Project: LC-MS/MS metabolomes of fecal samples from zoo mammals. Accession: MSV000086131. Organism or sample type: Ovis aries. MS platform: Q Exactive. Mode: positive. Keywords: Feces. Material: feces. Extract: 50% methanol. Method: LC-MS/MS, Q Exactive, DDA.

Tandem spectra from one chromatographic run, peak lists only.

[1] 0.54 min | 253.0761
84.9596 = 117
133.0343 = 53
161.0295 = 999
179.0402 = 51
198.9394 = 50
207.0713 = 163
216.9505 = 633
234.9610 = 840
234.9950 = 65
235.9624 = 50

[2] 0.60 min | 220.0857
80.9479 = 90
82.9449 = 999
84.0809 = 26
90.9766 = 238
91.9797 = 39
101.8820 = 28
117.9680 = 23
159.0505 = 173
177.0611 = 57
212.0479 = 25

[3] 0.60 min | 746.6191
80.9478 = 197
82.9449 = 77
96.9218 = 999
98.9190 = 303
196.8653 = 100
254.8234 = 130
256.8198 = 203
258.8167 = 133
270.7976 = 309
272.7949 = 234

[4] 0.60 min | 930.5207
96.9216 = 582
98.9190 = 200
112.8957 = 999
114.8931 = 344
270.7974 = 140
272.7943 = 70
288.7679 = 176
290.7661 = 46
439.9297 = 37
746.7869 = 39

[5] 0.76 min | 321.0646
149.0120 = 80
154.9818 = 37
172.9922 = 34
199.0079 = 155
211.0080 = 148
223.0116 = 33
228.0225 = 40
228.9685 = 367
229.0184 = 999
246.9792 = 564

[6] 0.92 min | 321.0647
199.0080 = 146
209.0601 = 21
211.0083 = 145
221.0105 = 58
222.0129 = 54
223.0125 = 74
228.0222 = 24
228.9691 = 139
229.0185 = 999
246.9793 = 230

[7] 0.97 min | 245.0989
146.0929 = 13
164.9846 = 145
188.9245 = 65
189.0048 = 23
196.9292 = 36
202.9997 = 73
214.9402 = 107
221.0105 = 243
222.0134 = 66
245.0993 = 999

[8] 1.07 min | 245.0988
159.9819 = 11
164.9846 = 217
170.9140 = 38
188.9246 = 80
196.9297 = 61
203.0010 = 55
214.9403 = 154
221.0105 = 181
222.0125 = 37
245.0992 = 999

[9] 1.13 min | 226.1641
69.0701 = 48
72.0808 = 42
95.0853 = 62
152.9866 = 232
164.9841 = 285
184.9476 = 999
197.0125 = 317
207.0552 = 85
208.0576 = 96
223.0757 = 282

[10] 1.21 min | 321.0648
149.0124 = 83
154.9819 = 53
164.9843 = 43
199.0075 = 143
211.0079 = 154
228.0208 = 40
228.9681 = 339
229.0183 = 999
246.9790 = 557
247.0284 = 24

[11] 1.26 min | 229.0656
135.0232 = 107
154.9817 = 470
155.0292 = 141
164.9844 = 98
172.9924 = 233
173.0390 = 120
180.9973 = 177
199.0078 = 835
209.0598 = 999
211.0077 = 269

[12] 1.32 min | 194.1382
109.9587 = 152
131.0015 = 266
135.0437 = 137
149.0121 = 499
149.9917 = 179
164.9846 = 430
165.9869 = 999
166.9847 = 305
167.0226 = 127
177.0070 = 213

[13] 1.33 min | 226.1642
95.0853 = 69
152.9864 = 77
164.9844 = 224
170.9970 = 64
184.9478 = 999
197.0128 = 374
207.0559 = 113
208.0584 = 73
209.0125 = 102
223.0756 = 433

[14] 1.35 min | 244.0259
158.9803 = 46
164.9845 = 115
187.0080 = 46
190.9989 = 44
202.9697 = 35
203.0000 = 147
218.9952 = 30
221.0105 = 999
223.0747 = 49
244.0243 = 47

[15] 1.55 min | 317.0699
168.9969 = 47
170.0811 = 111
187.0082 = 63
199.0077 = 56
213.0234 = 31
219.0541 = 228
237.0650 = 203
243.0341 = 999
269.0497 = 66
317.0709 = 593

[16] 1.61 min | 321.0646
172.9921 = 27
173.0387 = 44
180.9979 = 29
199.0079 = 132
211.0078 = 141
228.0209 = 26
228.9677 = 189
229.0185 = 999
246.9786 = 225
247.0746 = 36

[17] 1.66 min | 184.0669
110.0305 = 75
113.9637 = 314
119.0359 = 999
127.0220 = 90
128.0411 = 202
131.9742 = 88
141.9585 = 89
147.0490 = 93
159.9690 = 80
184.0680 = 78

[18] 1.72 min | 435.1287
163.0276 = 22
219.0538 = 903
235.0254 = 31
237.0643 = 999
255.0303 = 927
273.0415 = 53
399.1531 = 111

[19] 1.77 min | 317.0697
168.9975 = 41
187.0078 = 121
199.0079 = 38
219.0537 = 99
225.0229 = 79
237.0647 = 105
242.0375 = 47
243.0341 = 999
269.0496 = 102
317.0708 = 400

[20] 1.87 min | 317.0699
157.1338 = 28
187.0081 = 99
219.0536 = 104
225.0232 = 74
235.0261 = 35
237.0644 = 95
242.0381 = 46
243.0341 = 999
269.0491 = 60
317.0710 = 387

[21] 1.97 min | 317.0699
170.0815 = 193
187.0079 = 107
213.0233 = 34
219.0540 = 176
225.0232 = 81
235.0257 = 37
237.0650 = 158
242.0387 = 32
243.0340 = 999
317.0708 = 376

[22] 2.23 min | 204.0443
81.0003 = 49
121.9578 = 46
124.1121 = 27
133.0078 = 50
145.0076 = 344
151.0181 = 90
158.1175 = 43
163.0180 = 999
181.0286 = 445
186.1133 = 37

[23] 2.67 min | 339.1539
122.0602 = 280
150.0549 = 999
154.0864 = 562
164.0708 = 386
168.0652 = 280
182.0812 = 452
239.1026 = 649
303.1332 = 422
321.1435 = 334
339.1517 = 603

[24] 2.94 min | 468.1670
148.0426 = 81
233.0806 = 64
281.0803 = 119
295.0961 = 120
299.0912 = 270
313.1065 = 999
331.1172 = 121
337.1068 = 89
355.1166 = 68
391.1382 = 75

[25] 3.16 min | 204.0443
97.0075 = 28
121.9579 = 120
133.0077 = 36
139.9821 = 55
145.0076 = 310
151.0184 = 85
162.0308 = 27
163.0180 = 999
181.0287 = 405
186.0340 = 26

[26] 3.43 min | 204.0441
81.0006 = 32
121.9579 = 160
125.0025 = 21
133.0076 = 53
139.9820 = 49
145.0076 = 341
151.0183 = 81
163.0180 = 999
181.0287 = 404
186.0341 = 21

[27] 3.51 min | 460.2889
126.0913 = 136
144.1020 = 999
160.0968 = 441
188.1284 = 272
244.1542 = 949
274.1652 = 164
302.1956 = 388
363.0666 = 179
442.2787 = 155
460.2941 = 501

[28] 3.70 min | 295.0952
121.0283 = 166
201.0543 = 31
211.0751 = 108
248.0783 = 31
249.0916 = 79
253.0856 = 519
267.1012 = 175
271.0966 = 41
277.0857 = 999
295.0940 = 614

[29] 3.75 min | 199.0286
74.0964 = 149
97.0077 = 101
100.0757 = 48
106.9919 = 520
115.9642 = 108
125.0025 = 999
148.0184 = 56
158.0029 = 879
176.0135 = 325
181.0651 = 50

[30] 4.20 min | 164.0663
82.0138 = 189
100.0243 = 999
105.0335 = 71
115.0866 = 210
118.0349 = 345
121.9579 = 81
123.0402 = 137
123.9548 = 52
141.0508 = 48
149.0122 = 95

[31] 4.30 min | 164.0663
82.0138 = 203
100.0243 = 999
105.0335 = 76
115.0866 = 236
118.0349 = 334
121.9579 = 72
123.0402 = 132
123.9547 = 51
141.0509 = 45
149.0121 = 120

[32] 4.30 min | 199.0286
74.0965 = 119
97.0077 = 84
100.0755 = 48
106.9919 = 522
115.9641 = 156
125.0025 = 999
128.9505 = 56
148.0189 = 47
158.0028 = 758
176.0134 = 260

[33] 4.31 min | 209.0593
84.9597 = 999
102.9703 = 154
123.0232 = 193
125.9863 = 333
135.0232 = 759
143.9968 = 286
153.0339 = 273
161.0389 = 100
173.0389 = 395
209.0600 = 995

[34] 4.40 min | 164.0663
82.0138 = 193
100.0243 = 999
105.0336 = 70
115.0866 = 177
118.0349 = 315
121.9578 = 71
123.0402 = 133
123.9548 = 42
141.0509 = 47
149.0122 = 82

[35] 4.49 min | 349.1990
95.0856 = 107
109.1013 = 117
133.1013 = 59
151.0753 = 184
257.1898 = 467
285.1844 = 555
303.1640 = 57
303.1954 = 999
331.1893 = 194
349.1978 = 571

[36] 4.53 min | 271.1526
100.0753 = 152
107.0854 = 167
151.1115 = 471
179.1067 = 860
197.1170 = 231
211.0754 = 151
235.1329 = 437
253.1428 = 999
253.1953 = 144
271.1511 = 843

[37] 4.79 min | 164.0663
82.0138 = 196
100.0243 = 999
105.0335 = 73
115.0866 = 220
118.0349 = 331
121.9579 = 76
123.0401 = 138
131.0016 = 48
141.0507 = 62
149.0122 = 99

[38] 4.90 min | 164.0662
82.0137 = 198
100.0242 = 999
105.0335 = 87
115.0866 = 139
118.0348 = 312
121.9578 = 67
123.0401 = 133
123.9549 = 42
141.0509 = 43
149.0121 = 68

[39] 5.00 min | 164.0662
82.0137 = 194
100.0243 = 999
105.0334 = 71
115.0866 = 239
118.0348 = 364
121.9578 = 70
123.0402 = 145
123.9548 = 47
141.0507 = 65
149.0121 = 122

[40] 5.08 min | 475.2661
85.0648 = 206
95.0858 = 191
109.1013 = 206
133.1012 = 243
147.1169 = 195
161.0960 = 579
297.1474 = 374
315.1584 = 999
457.2573 = 268
475.2610 = 804

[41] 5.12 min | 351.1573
101.0597 = 83
258.1932 = 20
269.1052 = 131
287.1161 = 823
304.1987 = 26
305.1267 = 999
310.1317 = 80
328.1436 = 68
333.2044 = 28

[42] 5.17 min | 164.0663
82.0138 = 184
100.0243 = 999
105.0335 = 80
115.0866 = 164
118.0349 = 342
121.9579 = 67
123.0403 = 149
123.9547 = 43
141.0507 = 68
149.0124 = 76

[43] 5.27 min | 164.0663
82.0138 = 209
100.0243 = 999
105.0335 = 63
115.0866 = 170
118.0349 = 328
121.9578 = 68
123.0402 = 153
123.9546 = 38
141.0506 = 56
149.0122 = 87

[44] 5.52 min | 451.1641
83.0492 = 117
165.0312 = 231
175.0155 = 142
272.2088 = 266
290.2194 = 159
331.1302 = 999
377.0910 = 302
387.1934 = 164
395.1014 = 259
433.1537 = 156

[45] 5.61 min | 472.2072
50.0431 = 12
95.0855 = 22
109.0650 = 17
109.1012 = 22
121.1013 = 17
137.0954 = 16
170.8344 = 15
383.3332 = 16
472.2091 = 999

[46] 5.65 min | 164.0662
82.0137 = 194
100.0243 = 999
105.0334 = 70
115.0866 = 137
118.0348 = 347
121.9578 = 59
123.0401 = 160
123.9549 = 36
141.0508 = 72
149.0121 = 61

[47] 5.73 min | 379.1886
81.0699 = 22
297.1368 = 129
315.1473 = 599
333.1579 = 999
338.1632 = 64
351.1687 = 23
356.1740 = 77
361.2339 = 68

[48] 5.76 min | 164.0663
82.0137 = 189
100.0243 = 999
105.0335 = 62
115.0866 = 155
118.0349 = 315
121.9578 = 45
123.0402 = 174
123.9547 = 34
141.0508 = 58
149.0121 = 66

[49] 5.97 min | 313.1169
84.9598 = 166
189.0548 = 48
199.0388 = 358
217.0495 = 999
235.0593 = 82
240.0656 = 105
268.2640 = 78

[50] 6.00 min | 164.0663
82.0138 = 192
100.0243 = 999
105.0335 = 73
115.0866 = 200
118.0349 = 310
121.9578 = 61
123.0402 = 156
131.0015 = 51
141.0508 = 65
149.0121 = 91

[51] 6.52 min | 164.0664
82.0137 = 205
100.0243 = 999
105.0335 = 78
115.0865 = 215
118.0349 = 328
123.0402 = 172
131.0016 = 39
132.0493 = 41
141.0507 = 66
149.0121 = 106

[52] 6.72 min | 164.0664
82.0137 = 193
100.0243 = 999
105.0334 = 68
115.0866 = 128
118.0349 = 294
121.9577 = 34
123.0402 = 167
131.0011 = 35
141.0508 = 60
149.0120 = 68

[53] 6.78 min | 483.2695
56.0604 = 59
69.0700 = 73
96.0625 = 69
109.1010 = 121
196.1867 = 73
224.8050 = 81
268.3360 = 71
285.2397 = 111
382.8571 = 65
483.2645 = 999

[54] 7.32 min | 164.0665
82.0138 = 188
100.0243 = 999
105.0334 = 98
115.0867 = 148
118.0349 = 303
121.9574 = 25
123.0402 = 177
131.0016 = 24
141.0509 = 57
149.0121 = 62

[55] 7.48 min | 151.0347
87.0040 = 309
88.0042 = 703
97.0095 = 560
108.0562 = 231
111.0202 = 999
113.0709 = 196
115.9640 = 218
119.0635 = 515
133.9747 = 125
138.9798 = 131

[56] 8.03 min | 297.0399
113.0709 = 689
171.0214 = 469
187.0163 = 334
189.0318 = 261
201.0722 = 143
215.0112 = 999
228.0195 = 278
233.0217 = 413
256.0379 = 129
274.0247 = 129

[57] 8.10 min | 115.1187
56.0498 = 142
58.0654 = 999
87.0917 = 617

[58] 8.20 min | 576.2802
217.0366 = 249
415.2131 = 97
433.2254 = 135
471.2411 = 164
487.2342 = 626
489.2501 = 999
506.2664 = 121
507.2599 = 225
534.2600 = 131
535.2570 = 639

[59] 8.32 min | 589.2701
90.9766 = 622
158.9640 = 164
237.9614 = 21
404.9149 = 21
453.2964 = 999
494.3218 = 35
521.2852 = 39

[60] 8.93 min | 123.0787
81.0448 = 31
82.0525 = 999
123.0792 = 101

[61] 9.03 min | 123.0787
81.0449 = 45
82.0526 = 999
83.0605 = 26
95.0608 = 30
112.0712 = 22
123.0793 = 42

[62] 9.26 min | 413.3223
70.0799 = 19
218.7740 = 16
358.6621 = 15
371.1633 = 274
372.1652 = 134
373.1609 = 23
413.3241 = 999

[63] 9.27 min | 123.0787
54.0343 = 29
81.0447 = 96
82.0526 = 999
123.0788 = 57

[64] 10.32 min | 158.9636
90.9766 = 999
117.0916 = 25
118.0399 = 46
132.0556 = 50

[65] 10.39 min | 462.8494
90.9765 = 999
115.0383 = 57
122.9242 = 126
132.9876 = 64
158.9643 = 481
252.1548 = 60

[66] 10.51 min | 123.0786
54.0342 = 26
81.0447 = 69
82.0525 = 999
83.0602 = 21
95.0604 = 34
123.0790 = 40

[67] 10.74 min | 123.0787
54.0343 = 21
81.0447 = 60
82.0525 = 999
95.0603 = 23
123.0788 = 56

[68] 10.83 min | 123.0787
81.0448 = 46
82.0525 = 999
123.0800 = 63

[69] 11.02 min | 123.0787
54.0342 = 21
81.0447 = 63
82.0525 = 999
95.0605 = 26
123.0802 = 51

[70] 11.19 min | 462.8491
90.9765 = 999
122.9245 = 205
152.9680 = 54
158.9642 = 547
159.0182 = 56

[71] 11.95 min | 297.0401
113.0708 = 715
171.0213 = 495
187.0162 = 333
189.0319 = 264
212.0476 = 87
215.0110 = 999
228.0195 = 273
233.0215 = 470
256.0374 = 133
274.0246 = 133

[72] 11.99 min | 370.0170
113.0711 = 578
201.0719 = 716
215.0112 = 999
228.0197 = 395
232.9230 = 241
233.0221 = 454
273.0019 = 187
274.0251 = 478
328.9917 = 371
347.0022 = 185

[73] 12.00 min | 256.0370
85.0761 = 48
113.0709 = 648
170.0250 = 72
171.0215 = 999
187.0164 = 580
189.0321 = 519
205.0268 = 132
212.0481 = 97
215.0112 = 590
233.0219 = 280

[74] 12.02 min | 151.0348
87.0038 = 148
88.0040 = 954
97.0093 = 460
100.0240 = 197
108.0560 = 369
111.0199 = 999
113.0706 = 268
115.9638 = 263
119.0632 = 854
128.0189 = 221

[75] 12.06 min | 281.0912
84.9596 = 197
102.9700 = 25
171.0437 = 21
189.0544 = 35
199.0387 = 472
217.0493 = 999
235.0598 = 101
240.0651 = 114

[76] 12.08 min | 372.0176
189.0165 = 92
201.0718 = 366
216.0294 = 123
232.9276 = 77
234.0396 = 999
235.0429 = 90
252.0501 = 239
257.0551 = 145
293.0122 = 116
302.9966 = 287

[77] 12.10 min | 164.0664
82.0137 = 375
100.0243 = 999
115.0866 = 244
118.0349 = 280
121.9576 = 46
123.0402 = 133
131.0015 = 73
132.0491 = 31
141.0510 = 52
149.0122 = 106

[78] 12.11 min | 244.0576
88.9525 = 238
114.9562 = 334
132.9669 = 207
178.9597 = 999
179.9625 = 69
180.9551 = 164
196.9703 = 157
201.9758 = 144
203.0314 = 172
221.0422 = 512

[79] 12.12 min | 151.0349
87.0039 = 402
88.0041 = 860
96.0205 = 224
97.0094 = 462
108.0561 = 388
111.0201 = 999
113.0708 = 334
115.9640 = 253
119.0633 = 866
128.0191 = 273

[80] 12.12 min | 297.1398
113.0709 = 786
171.0213 = 309
187.0163 = 212
201.0718 = 999
215.0111 = 564
228.0195 = 489
232.9277 = 242
233.0215 = 268
234.0399 = 140
274.0247 = 212

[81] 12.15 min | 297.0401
113.0709 = 999
171.0214 = 362
187.0163 = 261
189.0320 = 213
201.0719 = 886
215.0111 = 730
228.0195 = 588
232.9276 = 261
233.0216 = 353
274.0249 = 282

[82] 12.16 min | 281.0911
84.9596 = 179
102.9701 = 31
189.0544 = 32
199.0387 = 420
217.0493 = 999
235.0597 = 94
240.0651 = 129

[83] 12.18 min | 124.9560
60.9579 = 413
72.0091 = 101
81.0143 = 999
83.0604 = 126
84.0443 = 27
90.0196 = 827
99.0250 = 75
102.0219 = 31
113.0358 = 20

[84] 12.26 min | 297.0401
113.0709 = 823
171.0215 = 538
187.0164 = 344
189.0320 = 289
201.0718 = 496
214.9762 = 151
215.0112 = 999
228.0196 = 343
233.0216 = 494
274.0250 = 149

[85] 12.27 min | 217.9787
131.0015 = 132
134.9540 = 138
135.9263 = 585
149.0121 = 425
152.9645 = 234
153.9369 = 999
167.0226 = 105
176.9529 = 191
177.0070 = 263
195.0721 = 395

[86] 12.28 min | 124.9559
60.9579 = 430
79.0543 = 36
81.0143 = 750
83.0606 = 167
84.0444 = 48
90.0196 = 999
97.0647 = 45
99.0249 = 86
102.0218 = 99
120.0329 = 38

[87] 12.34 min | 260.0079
113.0709 = 999
114.0792 = 184
116.0705 = 36
149.0125 = 81
155.9749 = 74
170.9839 = 38
173.0235 = 122
177.0074 = 125
188.0243 = 193
191.0115 = 72

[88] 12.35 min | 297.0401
113.0709 = 679
171.0214 = 558
187.0163 = 336
189.0320 = 260
201.0718 = 321
215.0111 = 999
228.0198 = 240
231.8993 = 148
233.0216 = 487
274.0245 = 130

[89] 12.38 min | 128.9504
77.0009 = 35
85.0068 = 590
86.0063 = 999
88.0757 = 109
94.0121 = 154
95.0115 = 215
97.0153 = 61
108.0225 = 36
111.9683 = 489
122.0193 = 46

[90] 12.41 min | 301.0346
113.0709 = 999
114.0789 = 286
187.0164 = 190
188.0241 = 285
202.0032 = 61
205.0268 = 62
208.0141 = 58
253.8804 = 74
254.8874 = 61
260.0089 = 155

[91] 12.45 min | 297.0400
113.0709 = 636
171.0215 = 447
187.0163 = 343
189.0321 = 307
201.0718 = 339
205.0269 = 111
215.0112 = 999
228.0198 = 187
233.0217 = 544
256.0375 = 110

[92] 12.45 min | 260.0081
113.0709 = 999
114.0789 = 230
115.9794 = 57
149.0124 = 56
173.0009 = 56
177.0071 = 67
187.0169 = 45
188.0242 = 170
191.0118 = 64
208.0143 = 50

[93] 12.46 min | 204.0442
111.9683 = 69
113.9638 = 75
121.9578 = 458
133.0075 = 52
139.9681 = 75
145.0076 = 373
151.0182 = 87
163.0179 = 999
181.0285 = 437
192.1161 = 140

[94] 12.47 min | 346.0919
113.0709 = 999
188.0247 = 199
193.0761 = 161
208.0144 = 45
214.0032 = 155
231.0554 = 149
232.0145 = 692
250.0259 = 48
253.8807 = 47
304.9497 = 51

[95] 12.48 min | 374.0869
113.0709 = 999
114.0789 = 272
187.0164 = 828
188.0241 = 377
205.0273 = 227
248.0448 = 154
253.8804 = 601
260.0089 = 641
279.8963 = 347
284.0932 = 138

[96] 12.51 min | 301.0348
113.0709 = 999
114.0788 = 290
187.0163 = 240
188.0242 = 304
202.0033 = 76
205.0268 = 86
236.8774 = 82
253.8803 = 117
254.8876 = 81
260.0089 = 155

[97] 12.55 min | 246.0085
176.9719 = 384
186.0086 = 342
193.0030 = 173
194.9823 = 178
204.0190 = 197
204.9828 = 414
222.0294 = 207
222.9930 = 999
223.0663 = 227
246.0092 = 115

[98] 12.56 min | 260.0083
113.0710 = 999
114.0790 = 224
149.0123 = 63
170.9857 = 35
173.0007 = 54
177.0072 = 75
187.0166 = 50
188.0242 = 207
191.0124 = 42
208.0142 = 38

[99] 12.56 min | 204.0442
111.9683 = 77
113.9637 = 122
121.9578 = 315
139.9681 = 60
145.0076 = 323
151.0181 = 95
160.0571 = 46
163.0180 = 999
181.0286 = 435
192.1160 = 70

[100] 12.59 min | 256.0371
113.0709 = 778
171.0214 = 999
173.0008 = 43
187.0164 = 610
189.0320 = 566
205.0268 = 154
212.0479 = 76
215.0112 = 593
233.0217 = 323
256.0373 = 38
